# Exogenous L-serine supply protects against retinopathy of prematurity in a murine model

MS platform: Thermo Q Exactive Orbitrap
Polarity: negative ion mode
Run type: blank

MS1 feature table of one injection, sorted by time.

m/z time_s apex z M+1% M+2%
97.051 150 1.2e4 - - -
163.111 150 1.2e4 - - -
257.239 151 2.3e4 - - -
135.944 151 1.5e4 - - -
235.072 151 1.4e4 - - -
115.578 151 1.4e4 - - -
279.110 151 1.4e4 - - -
574.924 151 1.2e4 - - -
192.051 151 1.1e4 - - -
109.060 151 1.1e4 - - -
69.918 151 1.0e4 - - -
78.386 152 2.0e4 - - -
148.087 152 1.3e4 - - -
341.205 152 1.2e4 - - -
180.040 152 1.2e4 - - -
108.046 152 1.1e4 - - -
145.014 152 1.1e4 - - -
205.108 153 2.5e4 - - -
121.027 153 2.0e4 - - -
150.049 153 1.5e4 - - -
201.096 153 1.4e4 - - -
231.088 153 1.4e4 - - -
254.104 153 1.4e4 - - -
132.029 153 1.3e4 - - -
245.078 153 1.2e4 - - -
194.056 153 1.2e4 - - -
247.094 153 1.2e4 - - -
103.039 153 1.1e4 - - -
161.053 153 1.1e4 - - -
906.129 153 1.1e4 - - -
72.008 153 9.1e3 - - -
489.878 153 8.2e3 - - -
280.094 155 1.3e4 - - -
185.065 155 1.3e4 - - -
221.029 155 1.2e4 - - -
163.050 155 1.2e4 - - -
238.072 155 1.2e4 - - -
279.671 155 1.1e4 - - -
203.833 155 1.0e4 - - -
69.892 155 9.5e3 - - -
